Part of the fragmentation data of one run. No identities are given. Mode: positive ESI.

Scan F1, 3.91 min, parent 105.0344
strong (>30%): 105.035
medium (5-30%): 77.037

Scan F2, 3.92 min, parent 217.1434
strong (>30%): 105.032 194.094 197.018 217.142
medium (5-30%): 163.095 179.002 215.013

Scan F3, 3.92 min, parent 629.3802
strong (>30%): 215.129 611.357
medium (5-30%): 177.086 215.082 216.134 259.147 261.114 389.216 391.205 435.251

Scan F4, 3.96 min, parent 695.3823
strong (>30%): 695.375
medium (5-30%): 81.034 365.136 693.362
weak (<5%): 177.094 237.141 337.093 349.197 351.223 393.181

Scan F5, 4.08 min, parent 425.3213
strong (>30%): 170.154 408.287 409.301
medium (5-30%): 117.093 170.089 180.993 224.122 408.224 409.250 423.203

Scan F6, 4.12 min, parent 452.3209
strong (>30%): 170.154 452.323
medium (5-30%): 171.158
weak (<5%): 163.070 172.165 251.129 290.152 309.144 326.221 353.215

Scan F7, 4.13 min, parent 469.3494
strong (>30%): 261.109
medium (5-30%): 163.072 170.152 233.077 261.038 262.115 278.221 387.197 452.316 453.329

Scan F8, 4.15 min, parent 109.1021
strong (>30%): 109.104
medium (5-30%): 107.084

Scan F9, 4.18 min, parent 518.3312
strong (>30%): 518.331
medium (5-30%): 261.105 369.186 387.207 388.210
weak (<5%): 195.136 229.053 293.207 427.144 516.274

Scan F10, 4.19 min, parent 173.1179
strong (>30%): 109.098 155.110 173.120
medium (5-30%): 111.088 150.019 155.089 162.826 167.952

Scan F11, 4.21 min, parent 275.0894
strong (>30%): 275.087
medium (5-30%): 126.102
weak (<5%): 93.076 111.121 123.121 127.066 141.094 157.076 157.100 230.954

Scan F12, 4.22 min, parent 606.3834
strong (>30%): 365.132 606.381
medium (5-30%): 261.109 262.119 337.105 366.138 367.210
weak (<5%): 121.093 169.078 369.188

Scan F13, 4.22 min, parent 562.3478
strong (>30%): 111.079 233.078 243.125 302.100 337.104 351.214 353.236
medium (5-30%): 338.101 352.177 381.065

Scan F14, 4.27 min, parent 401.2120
strong (>30%): 401.218
medium (5-30%): 93.074 98.983 108.095 163.067 227.074 304.207 356.136 399.281 399.322

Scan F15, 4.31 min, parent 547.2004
strong (>30%): 337.106
medium (5-30%): 233.079 338.110 339.107
weak (<5%): 261.135 265.173 338.012 365.122 530.352 545.287

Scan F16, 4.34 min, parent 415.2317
strong (>30%): 415.230
medium (5-30%): 95.048 189.112 195.112 203.090 210.126 227.136 228.133 261.102 295.149

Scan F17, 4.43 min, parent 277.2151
strong (>30%): 91.053 98.109 151.112 177.157 178.079 191.078 233.128 235.102 252.924 275.170

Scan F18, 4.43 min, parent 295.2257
strong (>30%): 95.075 109.101 277.221 293.213
medium (5-30%): 95.059 121.092 121.103 135.110 149.125 232.198

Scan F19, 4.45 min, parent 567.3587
strong (>30%): 157.121 173.117 239.144 295.230 311.218 312.207 564.315 565.349
medium (5-30%): 211.127 293.222

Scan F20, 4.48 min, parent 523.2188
strong (>30%): 523.215
medium (5-30%): 109.060 463.193 521.335
weak (<5%): 183.123 223.107 343.151 365.126 463.128 521.241

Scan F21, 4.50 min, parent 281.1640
strong (>30%): 98.983 165.069 197.064 211.078 225.088
medium (5-30%): 151.062 239.085 263.149 263.240 279.140

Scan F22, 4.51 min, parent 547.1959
strong (>30%): 337.104
medium (5-30%): 233.080 338.072 338.108
weak (<5%): 175.106 234.082 261.113 339.103 431.161 545.338

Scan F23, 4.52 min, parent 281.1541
strong (>30%): 197.062 211.075 212.072 225.085 265.252
medium (5-30%): 211.050 225.048 245.194 263.132 279.140

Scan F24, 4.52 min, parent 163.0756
strong (>30%): 163.074
medium (5-30%): 105.033

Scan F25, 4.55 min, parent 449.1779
strong (>30%): 121.028 149.022 149.064 193.086 237.077
medium (5-30%): 89.062 189.118 229.069 259.149 281.094

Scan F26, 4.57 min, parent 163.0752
strong (>30%): 163.078
medium (5-30%): 100.992 105.038 106.039 121.025
weak (<5%): 83.935

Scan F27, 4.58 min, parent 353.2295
strong (>30%): 353.231
weak (<5%): 159.079 214.105 277.228 282.998 291.193 309.154 351.140 351.214 351.253

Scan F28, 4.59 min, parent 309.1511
strong (>30%): 309.149
medium (5-30%): 147.061 162.072 193.121 235.073 255.104 267.096 277.131 291.202 292.198

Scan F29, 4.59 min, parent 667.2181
strong (>30%): 337.104 353.099
medium (5-30%): 338.112 353.228 354.100
weak (<5%): 335.189 337.203 354.223 355.105 665.361

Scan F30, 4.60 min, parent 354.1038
strong (>30%): 354.099
medium (5-30%): 111.082 167.105 171.099 183.101 215.013 218.203 252.098 335.178 338.140

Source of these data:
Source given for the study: environmental samples
Mass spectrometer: maXis
This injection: material: soil swab near human cadaver; setting: temperate forest facility; method: reverse phase C18, positive ESI, maXis II; treatment: cadaver decomposition
Project: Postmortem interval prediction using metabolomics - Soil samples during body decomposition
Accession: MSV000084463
